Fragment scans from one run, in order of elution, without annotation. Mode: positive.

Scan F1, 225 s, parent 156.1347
106.0640 60
112.0097 38
133.9753 100
142.0769 29

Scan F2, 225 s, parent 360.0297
84.0503 48
119.0335 100
142.0010 34
145.0460 32
153.0470 39
156.0062 32
202.1092 45
216.1266 34
221.9324 36
227.0677 36
234.0701 36
234.8991 35
235.0486 45
244.0306 34
246.0333 32
264.0641 31
271.0296 42
272.0369 63
274.0177 35
284.9109 53
343.0410 92
346.3812 33

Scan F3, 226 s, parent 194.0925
72.9116 40
95.0254 16
99.0207 39
113.0356 43
114.0899 34
123.0234 100
140.9522 35
148.1111 40
150.0675 48
165.0688 35
174.9819 43

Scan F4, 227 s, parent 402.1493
123.0259 67
124.8540 76
127.0498 100
144.0911 76
146.8156 45
161.1062 58
166.0754 82
183.8188 47
185.0920 65
209.0604 69
216.0856 62
228.0676 49
237.1313 71
240.1075 80
245.1391 71
255.7313 60
263.1851 95
265.8492 78
313.1889 44
336.0210 56
359.2319 62
386.9869 65

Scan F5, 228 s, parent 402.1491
106.0374 80
123.1121 39
124.1167 37
126.0623 100
140.1358 88
159.0614 80
165.0663 98
165.9831 45
178.0070 33
180.0175 94
182.9321 78
188.1482 69
205.1277 45
209.0616 65
211.0653 65
213.7718 29
225.8846 86
230.0407 82
238.0886 78
270.0325 80
303.1544 67

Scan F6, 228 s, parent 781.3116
63.9352 22
165.0740 24
201.8597 17
226.9478 22
236.1546 15
288.9229 19
352.3372 20
374.0777 17
394.8101 18
399.1803 14
400.1751 21
400.8562 18
401.3744 15
402.1607 100
403.1604 49
404.1537 17
449.9164 18
503.9416 21
528.8066 21
534.7596 15
604.7796 19
671.6937 17

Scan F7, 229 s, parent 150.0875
58.7590 43
106.0640 100
121.0799 46
135.1089 60

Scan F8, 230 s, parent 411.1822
110.9904 44
115.0380 48
118.0682 44
125.9372 56
130.0648 38
131.0746 38
132.0837 49
159.0640 46
164.0655 41
165.0769 46
190.0925 45
191.0874 46
235.0976 42
240.1785 41
248.9496 51
270.0436 73
302.0638 45
323.1758 38
323.2367 41
330.2668 45
339.2029 38
351.1694 100

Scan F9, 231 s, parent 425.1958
62.8938 10
91.0503 8
91.8586 11
117.0674 17
118.0663 34
130.0638 12
131.0702 11
132.0781 16
144.0798 20
146.0906 8
150.8757 9
158.0864 8
162.0913 16
164.0669 13
190.0845 88
191.0880 15
209.0891 9
223.0844 9
306.9331 8
320.8827 9
351.1696 100
352.1714 19

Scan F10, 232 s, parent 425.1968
55.9330 6
115.0550 10
117.0658 9
118.0652 33
119.0697 12
130.0667 14
131.0695 9
132.0770 9
144.0821 25
146.0979 11
151.9582 6
162.0906 11
164.0697 10
190.0861 92
191.0895 12
224.0516 6
233.1575 6
268.1179 6
341.0895 6
351.0718 6
351.1684 100
352.1706 26

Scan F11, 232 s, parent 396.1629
95.0603 15
105.0338 52
108.8867 15
113.0789 15
114.0993 16
119.0560 16
122.0593 68
123.0228 61
123.9926 19
124.0192 18
124.0369 15
125.0453 16
131.0768 17
144.0839 15
165.0705 100
166.0741 26
166.0933 15
181.0605 17
201.0997 15
201.1308 15
233.1332 15
246.1249 19

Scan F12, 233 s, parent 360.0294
95.0196 38
110.0365 30
118.0372 39
123.0237 50
130.0398 35
130.9971 34
131.0312 29
134.9354 32
142.0180 31
142.8942 31
146.0224 38
156.0012 29
170.9586 39
209.0805 34
221.9709 31
223.0457 40
230.0406 34
233.9392 53
245.0425 30
270.0299 100
271.0408 32
358.0576 37

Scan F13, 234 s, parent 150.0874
47.9997 36
77.9430 18
89.0381 33
105.0686 81
106.0659 44
107.0717 100
108.0761 42
123.0744 40

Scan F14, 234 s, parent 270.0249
102.0923 27
110.0507 31
110.9912 100
118.9712 34
120.0395 27
130.0382 32
132.0813 29
156.9821 29
169.1028 29
172.0271 29
177.0627 29
186.0109 23
192.0254 32
195.1075 23
198.1328 23
202.1142 20
216.9436 24
222.1161 27
224.1319 26
228.0253 21
245.3042 23
254.1961 19

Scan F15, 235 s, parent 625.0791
142.9679 28
165.0713 32
168.0975 26
192.0172 28
258.8919 27
265.1388 32
292.0435 35
296.9037 37
302.0540 31
303.0606 27
319.9526 29
322.1530 28
324.0387 100
325.0389 51
327.1558 32
342.0752 42
346.1291 29
355.9064 27
392.9216 33
481.2543 35
531.9185 25
571.2627 26

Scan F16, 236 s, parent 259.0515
44.9767 31
63.0660 26
104.9273 46
123.0270 31
123.0590 34
134.9423 46
146.0280 100
152.0391 50
163.9685 59
176.0287 45
176.8933 33
181.9829 34
191.9125 52
195.9063 33
196.9161 35
203.1373 44
215.0219 30
216.9379 38
217.1138 32
217.9357 36
235.9435 35
236.0597 29

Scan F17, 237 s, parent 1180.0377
167.0695 18
172.0433 18
241.0768 26
259.0570 100
260.0629 23
263.1560 18
293.1808 22
346.7887 22
473.0028 20
532.9980 17
583.9102 19
660.3110 22
701.8612 20
785.6431 20
849.6241 16
870.0099 17
884.9559 19
916.5913 18
943.9818 23
945.9764 26
955.6981 18
961.5957 23

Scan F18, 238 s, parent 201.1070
100.9913 57
102.9946 100
111.0491 54
111.9991 47
112.0518 33
117.9337 40
133.9845 66
172.0926 15
172.1109 36

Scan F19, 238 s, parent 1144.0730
88.9556 19
132.9865 14
133.9822 22
200.0878 22
223.0933 100
224.0943 16
225.1374 15
355.0361 19
365.0820 15
469.1669 28
550.7661 15
623.6917 14
696.5564 22
757.5529 18
760.8105 13
776.6595 15
885.6078 19
936.8104 13
944.0022 13
944.9898 36
945.0500 15
960.4238 13

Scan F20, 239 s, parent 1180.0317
133.8556 17
259.0578 100
259.1259 16
260.0536 61
260.1394 15
557.7903 16
755.3523 15
756.4249 15
783.0125 17
796.2735 19
858.3141 20
873.1364 22
906.5861 20
924.6479 15
932.9703 18
943.9655 15
944.0175 28
946.0319 19
961.4295 19
972.9242 17
1011.9357 23
1071.9365 16

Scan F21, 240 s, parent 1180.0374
133.9822 25
255.1492 27
259.0545 100
259.1301 20
260.0650 17
428.0372 16
469.1840 16
470.1718 23
478.9781 22
544.8358 21
578.9814 15
597.7808 17
624.8254 16
667.2955 23
725.6511 19
822.6613 14
906.7297 14
941.6658 20
943.9870 44
944.0677 23
944.9913 16
1115.9155 19

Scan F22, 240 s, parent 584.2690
123.1155 40
129.9944 37
145.0532 32
176.0948 35
183.0990 33
194.8186 35
195.1077 38
216.0857 34
216.1265 33
217.1197 32
222.1104 35
226.1576 37
251.1211 30
254.1388 36
270.1586 100
312.1577 35
322.1603 34
341.2440 32
369.2431 58
406.0012 44
409.1998 36
472.4490 34

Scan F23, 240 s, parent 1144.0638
199.0895 27
223.0636 27
223.0926 100
224.0963 25
225.1404 25
317.0224 24
455.9143 23
469.1754 22
519.9235 23
628.1591 22
637.0692 25
747.9636 25
775.7831 23
809.0228 26
820.7556 22
825.2493 33
870.0747 32
922.0289 23
944.0049 46
947.5629 24
948.0163 23
1063.9553 25

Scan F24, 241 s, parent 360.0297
44.9204 38
87.0807 39
98.9994 94
108.0471 32
110.9966 33
120.0461 32
123.1130 39
142.0065 58
144.0074 32
146.0222 66
152.0293 36
154.0024 76
156.0012 100
169.0951 36
179.0626 35
202.1069 39
206.0551 61
218.8828 40
222.9030 39
236.0566 32
244.0215 32
314.0474 52

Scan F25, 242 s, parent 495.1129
103.9468 14
132.0172 21
136.0682 12
155.1470 14
157.9861 13
158.0162 13
184.1371 16
198.8197 14
199.0219 15
208.9478 18
253.9326 13
259.0103 17
259.0598 100
260.0597 31
261.0676 17
277.0669 21
283.1327 14
302.9426 13
314.9345 24
321.1997 12
323.2254 13
331.2291 13

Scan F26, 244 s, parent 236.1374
107.0873 41
111.9735 41
114.9546 35
123.8927 32
126.1225 41
126.8523 31
136.0102 27
136.0504 43
136.0891 14
138.0449 64
142.1225 100
143.1202 32
143.8683 20
149.0301 40
150.0235 34
150.9831 33
158.1488 29
163.0013 27
188.0606 27
199.9271 47
208.9134 9
234.1156 36

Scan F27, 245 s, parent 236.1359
96.0213 15
104.9579 18
108.0699 18
108.0906 18
113.9857 16
122.0982 14
125.1170 18
132.9359 16
136.0515 25
138.0489 19
142.1212 100
143.0750 15
143.1274 31
173.0154 16
174.0117 18
178.9268 14
194.9102 17
195.0964 19
199.9947 17
208.9221 19
209.1149 15
226.9567 15

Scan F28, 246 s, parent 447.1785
146.0279 40
192.1164 48
193.8445 45
196.0789 61
204.0229 41
211.0794 42
212.0761 100
278.1878 40
292.1795 40
323.2290 46
333.1136 41
335.1492 45
340.1157 62
344.0621 51
345.1316 44
351.0602 49
373.1435 92
374.1580 69
375.0363 48
401.1466 45
403.1903 41
425.3027 46

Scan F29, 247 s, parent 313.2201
92.8704 32
123.1163 29
158.1085 32
159.0612 34
167.0796 30
169.1027 31
171.1068 28
183.0099 29
196.1124 100
197.1255 31
198.1225 52
199.1426 44
210.9060 34
216.8497 28
222.1279 32
224.1437 36
227.1210 30
236.0014 33
256.1864 27
260.0459 29
268.2200 34
295.1879 31

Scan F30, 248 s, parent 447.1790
107.0871 15
115.0741 18
159.0586 16
170.0825 12
202.1083 16
212.0711 21
216.1380 20
239.0904 6
247.0465 11
282.1555 15
285.1649 16
296.8795 22
298.1635 13
301.1610 16
331.2036 10
362.1476 14
370.8542 16
373.1488 10
386.9903 12
389.1232 11
419.4612 8
447.1850 100

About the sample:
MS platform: maXis
Preparation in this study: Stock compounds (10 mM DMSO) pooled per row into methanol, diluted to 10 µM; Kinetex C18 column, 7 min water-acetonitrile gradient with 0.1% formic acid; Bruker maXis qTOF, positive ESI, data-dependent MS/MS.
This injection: extract: methanol; run type: standard; dose: 10 µM
Title: NIH Pharmacologically Active Library
